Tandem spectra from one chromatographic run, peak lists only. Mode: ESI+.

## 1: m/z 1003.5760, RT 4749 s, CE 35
336.2395 | 95 / 361.3164 | 109 / 362.3645 | 253 / 421.4578 | 353
502.2915 | 999 / 503.4872 | 458 / 606.4241 | 105 / 633.0165 | 140
696.3054 | 239 / 824.7518 | 65 / 836.8812 | 242 / 868.9471 | 105
973.9955 | 289 / 987.4257 | 72

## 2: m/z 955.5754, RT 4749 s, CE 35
337.3833 | 282 / 460.1245 | 23 / 478.1529 | 999 / 695.4191 | 51
761.4481 | 26 / 796.7173 | 49 / 809.6855 | 79 / 881.7100 | 23
921.3135 | 20 / 937.3547 | 64

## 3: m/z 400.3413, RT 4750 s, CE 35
239.1200 | 304 / 341.2910 | 999 / 382.3576 | 46

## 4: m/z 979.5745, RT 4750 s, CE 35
337.1362 | 194 / 338.3575 | 99 / 361.0783 | 268 / 362.1097 | 242
478.0388 | 385 / 479.1749 | 389 / 502.1710 | 999 / 503.1202 | 161
745.9489 | 46 / 746.7767 | 36 / 840.9223 | 21 / 944.4045 | 77
962.7567 | 165

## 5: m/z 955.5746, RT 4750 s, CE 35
337.2895 | 999 / 339.8690 | 41 / 478.3074 | 897 / 535.5824 | 159
609.5729 | 61 / 937.8420 | 221

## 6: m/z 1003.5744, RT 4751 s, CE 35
471.2625 | 73 / 502.4627 | 672 / 625.0289 | 130 / 641.0065 | 145
740.1883 | 296 / 807.4298 | 377 / 914.5415 | 295 / 919.6196 | 999
932.4697 | 168 / 945.8977 | 213

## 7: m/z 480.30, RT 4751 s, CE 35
337.3003 | 285 / 338.2837 | 253 / 339.3231 | 999 / 462.3103 | 121

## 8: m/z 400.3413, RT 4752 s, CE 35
239.1492 | 350 / 341.3132 | 999 / 383.2714 | 34

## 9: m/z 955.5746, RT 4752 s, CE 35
337.3547 | 315 / 378.8931 | 22 / 460.2360 | 35 / 478.1546 | 999
527.2322 | 21 / 567.0443 | 30 / 933.8833 | 69 / 938.7014 | 22

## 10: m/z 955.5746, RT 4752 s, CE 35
338.3454 | 175 / 435.0320 | 262 / 478.2238 | 543 / 479.3665 | 999
885.5461 | 239 / 913.3954 | 116

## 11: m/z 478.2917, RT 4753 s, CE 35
337.3206 | 283 / 338.2983 | 231 / 339.3172 | 999 / 461.7774 | 44
462.5224 | 65

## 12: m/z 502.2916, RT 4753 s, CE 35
269.3481 | 20 / 361.2972 | 999 / 484.2494 | 66

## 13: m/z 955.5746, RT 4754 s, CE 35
337.4029 | 290 / 338.3704 | 625 / 467.3890 | 602 / 670.5595 | 116
838.4543 | 999

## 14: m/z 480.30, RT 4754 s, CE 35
337.3081 | 306 / 338.3217 | 535 / 339.3012 | 999 / 461.3875 | 36
462.3120 | 100

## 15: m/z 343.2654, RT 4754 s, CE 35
325.2586 | 999

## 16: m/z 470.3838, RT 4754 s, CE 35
144.0068 | 187 / 145.0977 | 269 / 175.0126 | 175 / 179.1078 | 269
249.2357 | 159 / 273.2904 | 314 / 327.1922 | 319 / 357.4265 | 115
393.4225 | 189 / 425.3530 | 108 / 429.2033 | 359 / 446.9229 | 481
447.6597 | 362 / 452.2541 | 999

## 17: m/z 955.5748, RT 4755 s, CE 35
337.4355 | 270 / 478.4299 | 858 / 479.4102 | 999 / 601.1547 | 116

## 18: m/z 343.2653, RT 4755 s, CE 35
307.2623 | 37 / 325.3458 | 999

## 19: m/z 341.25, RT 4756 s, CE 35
211.1739 | 25 / 247.2884 | 46 / 305.3481 | 32 / 323.3571 | 999

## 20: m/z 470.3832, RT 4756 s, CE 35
145.0311 | 489 / 170.9840 | 158 / 177.1920 | 130 / 217.1744 | 124
267.1150 | 999 / 273.1642 | 379 / 291.2655 | 482 / 328.3194 | 185
411.1720 | 232 / 427.9295 | 166 / 429.2263 | 124 / 434.8079 | 176
442.5077 | 175 / 452.3894 | 362

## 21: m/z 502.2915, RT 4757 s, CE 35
270.2903 | 22 / 361.3058 | 610 / 362.3120 | 999 / 484.2585 | 75
485.3400 | 84

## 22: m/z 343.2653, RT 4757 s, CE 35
307.3533 | 33 / 325.3137 | 999

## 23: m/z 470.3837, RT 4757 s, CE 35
165.1159 | 124 / 203.0640 | 106 / 217.1023 | 92 / 249.2596 | 223
255.1860 | 109 / 266.9332 | 999 / 273.1765 | 759 / 290.2563 | 124
291.2239 | 292 / 372.7926 | 118 / 411.2346 | 301 / 435.2838 | 116
447.4729 | 143 / 452.1667 | 205

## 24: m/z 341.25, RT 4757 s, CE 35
146.9161 | 35 / 149.0443 | 21 / 247.1653 | 37 / 277.0862 | 23
323.2814 | 999

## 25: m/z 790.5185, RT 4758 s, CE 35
283.4316 | 999 / 772.6914 | 200

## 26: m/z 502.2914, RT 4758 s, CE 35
270.1761 | 28 / 361.2978 | 441 / 362.3058 | 999 / 484.2170 | 46
485.3196 | 100

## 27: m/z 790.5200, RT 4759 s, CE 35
372.3791 | 167 / 554.8968 | 114 / 568.8334 | 236 / 574.1367 | 102
576.8050 | 213 / 664.6864 | 123 / 670.3323 | 156 / 676.9834 | 108
711.2443 | 822 / 730.5855 | 200 / 732.5428 | 210 / 754.4695 | 62
772.7093 | 999 / 773.4002 | 84

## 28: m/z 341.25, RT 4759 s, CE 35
135.0668 | 23 / 323.2452 | 999

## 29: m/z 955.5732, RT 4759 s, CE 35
337.4052 | 400 / 339.2567 | 458 / 478.2662 | 999 / 479.1826 | 809
479.9895 | 346 / 781.1214 | 372 / 794.1833 | 293 / 843.1094 | 377
859.6535 | 240 / 862.1232 | 352 / 882.1414 | 489 / 897.1418 | 176
901.3863 | 269 / 910.9693 | 192

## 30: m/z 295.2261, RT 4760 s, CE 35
197.1890 | 23 / 212.9199 | 74 / 237.1761 | 26 / 241.1678 | 23
243.2227 | 29 / 251.3085 | 21 / 252.8883 | 42 / 261.2246 | 23
279.1748 | 999

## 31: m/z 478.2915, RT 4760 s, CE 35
337.2941 | 999 / 460.3152 | 62

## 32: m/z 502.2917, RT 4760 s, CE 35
270.3130 | 21 / 361.4282 | 201 / 362.3293 | 999 / 484.6978 | 27
485.3153 | 110

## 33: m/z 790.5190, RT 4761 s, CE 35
388.2961 | 144 / 574.4205 | 453 / 649.3902 | 571 / 661.0676 | 401
674.5612 | 699 / 692.4211 | 311 / 728.6862 | 999 / 733.8895 | 198
746.5286 | 902 / 755.2560 | 739 / 785.2905 | 200

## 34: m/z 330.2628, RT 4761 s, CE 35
154.9954 | 262 / 171.1289 | 123 / 172.9875 | 589 / 183.2068 | 117
185.0960 | 111 / 192.9942 | 113 / 211.1288 | 199 / 277.2591 | 686
289.0113 | 144 / 295.1717 | 999 / 299.1157 | 304 / 311.1870 | 494
312.2159 | 587 / 313.0003 | 689

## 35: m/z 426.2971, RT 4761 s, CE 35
157.1170 | 226 / 240.1305 | 273 / 247.0935 | 367 / 294.9437 | 531
297.8631 | 598 / 313.2148 | 610 / 354.1747 | 325 / 377.3060 | 357
380.0998 | 999 / 383.9354 | 503 / 389.6575 | 325 / 405.1330 | 637
409.4225 | 711 / 417.1625 | 568

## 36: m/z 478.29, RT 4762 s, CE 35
337.3657 | 999 / 460.3166 | 61

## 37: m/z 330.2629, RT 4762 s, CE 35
154.9440 | 136 / 172.9253 | 472 / 213.0449 | 206 / 230.1784 | 85
251.9331 | 91 / 253.8295 | 105 / 277.2517 | 361 / 279.8826 | 122
294.1021 | 156 / 295.0981 | 999 / 295.7851 | 106 / 299.2243 | 97
312.0346 | 472 / 313.1191 | 597

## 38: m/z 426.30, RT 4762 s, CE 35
322.2072 | 148 / 326.3124 | 593 / 351.3575 | 326 / 353.1863 | 350
408.2283 | 999 / 409.1989 | 254

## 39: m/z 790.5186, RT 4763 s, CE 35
205.8476 | 428 / 337.3582 | 285 / 338.2689 | 150 / 481.3421 | 308
494.0946 | 456 / 617.4908 | 963 / 629.4445 | 999 / 772.8421 | 527
773.5429 | 321

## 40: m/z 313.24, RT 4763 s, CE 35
151.1995 | 21 / 171.0833 | 55 / 203.0114 | 36 / 213.0598 | 37
217.1950 | 24 / 253.2271 | 59 / 254.9812 | 28 / 267.1303 | 79
276.9816 | 161 / 293.8453 | 35 / 295.1188 | 999

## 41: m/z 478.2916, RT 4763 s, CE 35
337.3542 | 999 / 460.2288 | 46

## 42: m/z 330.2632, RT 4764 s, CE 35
109.0701 | 44 / 139.9590 | 94 / 154.9604 | 148 / 171.0168 | 69
172.8980 | 999 / 193.0133 | 22 / 218.2469 | 51 / 259.0050 | 53
277.2414 | 379 / 283.1953 | 31 / 295.2527 | 507 / 312.3652 | 137

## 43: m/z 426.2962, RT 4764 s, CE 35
259.2517 | 200 / 286.3563 | 77 / 312.1291 | 79 / 332.1854 | 143
350.2307 | 88 / 365.9971 | 139 / 368.2498 | 76 / 380.1702 | 247
385.3750 | 159 / 391.2882 | 132 / 395.4542 | 135 / 407.4093 | 750
408.3766 | 999 / 409.3255 | 149

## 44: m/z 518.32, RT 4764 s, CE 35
184.0493 | 611 / 270.9963 | 79 / 471.7248 | 89 / 472.4410 | 38
482.8643 | 121 / 500.4754 | 999

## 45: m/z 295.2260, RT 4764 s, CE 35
171.1484 | 26 / 195.9745 | 59 / 260.3052 | 83 / 278.3315 | 999

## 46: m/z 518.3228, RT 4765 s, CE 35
184.0577 | 810 / 493.9758 | 22 / 500.4259 | 999 / 508.9460 | 107

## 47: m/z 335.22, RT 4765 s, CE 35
116.0036 | 77 / 151.0437 | 67 / 175.1099 | 81 / 195.0853 | 255
209.2339 | 47 / 221.0135 | 176 / 222.2070 | 105 / 235.1193 | 126
247.3083 | 80 / 251.0307 | 72 / 260.9935 | 147 / 279.1572 | 70
293.3409 | 63 / 317.2522 | 999

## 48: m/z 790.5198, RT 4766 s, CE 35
392.1555 | 51 / 442.2169 | 180 / 479.3339 | 107 / 509.4399 | 102
539.7148 | 258 / 542.5517 | 138 / 617.6501 | 135 / 629.7145 | 138
649.5558 | 214 / 670.7923 | 143 / 689.5530 | 69 / 755.4526 | 160
773.5330 | 999 / 774.1918 | 189

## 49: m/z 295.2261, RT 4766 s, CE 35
171.0689 | 37 / 172.1133 | 24 / 196.1481 | 35 / 260.2823 | 26
277.2623 | 266 / 278.1877 | 999

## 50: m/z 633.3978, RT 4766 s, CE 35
287.2560 | 476 / 400.3265 | 280 / 485.2733 | 162 / 494.7582 | 233
507.1238 | 138 / 515.3000 | 167 / 516.1603 | 213 / 535.1026 | 446
557.4565 | 259 / 579.2597 | 267 / 597.5182 | 600 / 615.2536 | 999
615.9213 | 438 / 624.5917 | 147

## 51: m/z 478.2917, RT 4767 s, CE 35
337.2856 | 471 / 338.3026 | 999 / 461.3078 | 54

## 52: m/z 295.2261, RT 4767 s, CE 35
151.1234 | 22 / 171.0691 | 43 / 179.2095 | 27 / 195.1475 | 41
241.2947 | 24 / 259.1184 | 44 / 277.2314 | 999

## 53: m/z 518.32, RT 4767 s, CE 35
184.0032 | 699 / 500.3559 | 999

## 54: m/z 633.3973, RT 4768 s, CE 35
416.3727 | 679 / 426.1464 | 235 / 520.1709 | 800 / 579.4557 | 694
587.0345 | 420 / 615.2718 | 999

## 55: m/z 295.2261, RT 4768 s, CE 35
171.0551 | 32 / 180.1891 | 23 / 193.0943 | 31 / 195.0098 | 21
196.0722 | 25 / 232.0358 | 35 / 260.1462 | 63 / 278.3499 | 999

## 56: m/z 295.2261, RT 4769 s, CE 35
170.9540 | 53 / 179.0652 | 22 / 195.0777 | 65 / 277.2139 | 999

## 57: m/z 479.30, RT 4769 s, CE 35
315.3641 | 24 / 418.1182 | 34 / 443.3308 | 44 / 460.5363 | 308
461.3734 | 999

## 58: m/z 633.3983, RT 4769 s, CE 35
321.3411 | 532 / 351.3516 | 473 / 469.3605 | 258 / 525.2982 | 815
529.1739 | 432 / 587.5646 | 322 / 591.8727 | 999 / 597.1796 | 776
608.8867 | 270 / 614.5949 | 485

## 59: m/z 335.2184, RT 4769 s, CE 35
175.0528 | 114 / 191.1889 | 85 / 195.0350 | 999 / 220.9978 | 358
229.8593 | 79 / 235.0589 | 147 / 247.1761 | 120 / 249.2392 | 82
251.2006 | 220 / 265.0234 | 64 / 282.9341 | 80 / 285.3372 | 89
307.1363 | 134 / 317.2713 | 931

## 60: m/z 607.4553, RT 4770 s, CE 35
277.3218 | 123 / 317.3428 | 212 / 350.9060 | 313 / 421.4384 | 213
452.8006 | 177 / 463.5667 | 281 / 471.7813 | 181 / 483.2380 | 127
507.9137 | 132 / 521.3863 | 170 / 553.4839 | 209 / 573.4339 | 129
589.2704 | 999 / 598.6398 | 160

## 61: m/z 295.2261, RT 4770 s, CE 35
171.1058 | 34 / 178.9705 | 33 / 195.1550 | 64 / 259.2156 | 36
277.1956 | 999

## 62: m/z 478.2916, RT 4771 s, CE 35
337.3294 | 368 / 338.2901 | 999 / 460.2526 | 21 / 461.2945 | 84

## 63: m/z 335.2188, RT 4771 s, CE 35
192.9267 | 390 / 221.2130 | 539 / 235.1512 | 828 / 317.2264 | 999
327.3309 | 447

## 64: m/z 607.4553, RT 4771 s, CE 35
318.8084 | 116 / 351.2089 | 305 / 507.3072 | 203 / 533.1245 | 120
540.1732 | 117 / 549.1033 | 126 / 556.5273 | 124 / 561.6211 | 215
567.8586 | 189 / 571.1554 | 260 / 571.7565 | 225 / 589.3665 | 999
590.0779 | 214 / 598.5650 | 154

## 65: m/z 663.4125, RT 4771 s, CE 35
211.1712 | 36 / 251.0510 | 87 / 267.1185 | 58 / 333.2064 | 153
351.2950 | 999 / 367.0472 | 26 / 368.7050 | 56 / 523.1977 | 152
545.4274 | 28 / 549.0222 | 21 / 563.1346 | 248 / 645.3140 | 181

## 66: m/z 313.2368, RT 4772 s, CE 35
171.1853 | 25 / 267.1279 | 43 / 277.2672 | 90 / 295.1443 | 999

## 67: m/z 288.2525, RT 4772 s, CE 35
87.8922 | 237 / 105.9960 | 999 / 168.0831 | 55 / 227.2449 | 968
257.7123 | 61 / 270.2183 | 292 / 271.0951 | 88

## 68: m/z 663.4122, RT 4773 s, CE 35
210.9667 | 40 / 249.0834 | 34 / 251.1153 | 22 / 333.4000 | 89
351.2050 | 999 / 368.6924 | 33 / 423.2920 | 27 / 523.2557 | 151
545.6010 | 23 / 563.3321 | 326 / 627.6606 | 51 / 644.8387 | 66
645.5125 | 238

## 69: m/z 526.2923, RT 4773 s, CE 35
311.3771 | 57 / 385.4177 | 424 / 508.2787 | 999

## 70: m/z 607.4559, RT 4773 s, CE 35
262.8568 | 215 / 299.6924 | 249 / 409.1183 | 215 / 427.4860 | 145
463.6777 | 339 / 478.3701 | 193 / 509.3242 | 224 / 519.3802 | 143
553.3846 | 110 / 565.3613 | 959 / 569.8144 | 221 / 570.9684 | 334
589.3942 | 999 / 590.0163 | 428

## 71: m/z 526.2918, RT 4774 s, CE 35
269.2777 | 22 / 354.3994 | 42 / 385.3576 | 442 / 508.1796 | 999

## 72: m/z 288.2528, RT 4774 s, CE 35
87.8707 | 179 / 105.9280 | 977 / 227.2310 | 999 / 231.2850 | 20
252.2523 | 25 / 260.1204 | 26 / 270.2926 | 258 / 271.2260 | 49

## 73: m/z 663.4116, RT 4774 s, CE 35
211.0957 | 83 / 237.2608 | 25 / 292.1817 | 23 / 351.1644 | 999
368.2185 | 32 / 451.2504 | 53 / 523.2970 | 199 / 563.3095 | 112
628.4399 | 22 / 644.9820 | 90 / 645.6623 | 101

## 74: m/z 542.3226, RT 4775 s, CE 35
184.0779 | 67 / 233.1856 | 40 / 472.8925 | 33 / 504.2806 | 59
524.4770 | 999

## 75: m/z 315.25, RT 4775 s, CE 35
279.2741 | 227 / 297.1686 | 999 / 298.1707 | 26

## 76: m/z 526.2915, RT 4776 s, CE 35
195.1698 | 27 / 293.0463 | 30 / 311.3150 | 67 / 354.3285 | 75
385.3638 | 522 / 508.2601 | 999

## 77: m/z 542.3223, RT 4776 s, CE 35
184.0755 | 251 / 185.1897 | 36 / 194.9100 | 24 / 298.1816 | 24
338.7930 | 25 / 523.7274 | 85 / 524.4819 | 999

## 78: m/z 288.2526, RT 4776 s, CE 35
88.0067 | 38 / 106.0515 | 840 / 227.1693 | 999 / 257.7886 | 21
270.1064 | 81 / 271.1541 | 36

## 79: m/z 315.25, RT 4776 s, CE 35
183.0025 | 34 / 200.9176 | 22 / 279.2926 | 232 / 297.1853 | 999

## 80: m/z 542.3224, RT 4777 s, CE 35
184.0078 | 61 / 497.3430 | 32 / 522.7841 | 37 / 524.4012 | 999

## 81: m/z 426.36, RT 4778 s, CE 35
163.1889 | 124 / 177.1999 | 71 / 185.1218 | 109 / 195.0736 | 101
223.1577 | 80 / 241.1280 | 174 / 247.2185 | 419 / 255.1771 | 72
265.2728 | 522 / 283.1682 | 170 / 297.2959 | 100 / 325.1562 | 88
367.3521 | 999 / 408.4098 | 131

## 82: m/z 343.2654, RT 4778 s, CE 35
307.3747 | 33 / 325.2869 | 999

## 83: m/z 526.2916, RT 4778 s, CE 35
385.4326 | 88 / 386.3197 | 416 / 508.1597 | 127 / 509.3091 | 999

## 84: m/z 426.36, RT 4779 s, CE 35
135.0284 | 152 / 152.8803 | 87 / 163.1386 | 88 / 199.0622 | 80
247.2852 | 347 / 255.2918 | 187 / 265.2004 | 642 / 269.2788 | 199
283.2150 | 349 / 297.2109 | 306 / 311.2764 | 275 / 325.3110 | 68
367.3619 | 999 / 408.2875 | 147

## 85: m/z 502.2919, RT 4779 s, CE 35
361.3815 | 999 / 441.3043 | 27 / 484.2303 | 589 / 485.0813 | 29

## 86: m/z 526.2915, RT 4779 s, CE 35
311.3607 | 27 / 386.4211 | 274 / 508.3420 | 208 / 509.3193 | 999

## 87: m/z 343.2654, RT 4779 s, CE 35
136.8474 | 42 / 265.0457 | 29 / 287.0053 | 28 / 325.3068 | 999

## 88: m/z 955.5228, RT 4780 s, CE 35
323.6522 | 87 / 438.2926 | 999 / 479.5857 | 40 / 610.6860 | 78
888.4005 | 198 / 889.6642 | 89 / 911.6467 | 680 / 937.6614 | 225

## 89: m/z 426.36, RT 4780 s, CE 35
148.9228 | 91 / 163.0732 | 86 / 191.0040 | 237 / 194.9617 | 91
227.0997 | 93 / 241.2534 | 187 / 247.2096 | 332 / 255.0745 | 239
265.1906 | 426 / 269.1957 | 167 / 283.2933 | 423 / 297.1483 | 267
311.1881 | 261 / 367.2744 | 999

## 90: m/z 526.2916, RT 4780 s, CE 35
293.3240 | 26 / 294.2576 | 23 / 312.2800 | 59 / 385.2767 | 183
386.3964 | 465 / 508.2543 | 467 / 509.2267 | 999

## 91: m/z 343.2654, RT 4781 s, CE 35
307.3395 | 22 / 325.3554 | 999

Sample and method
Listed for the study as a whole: food metagenome, blank sample
MS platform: LTQ-FT (Thermo Fisher Scientific)
This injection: organism: food metagenome; food: Pork hum
Project: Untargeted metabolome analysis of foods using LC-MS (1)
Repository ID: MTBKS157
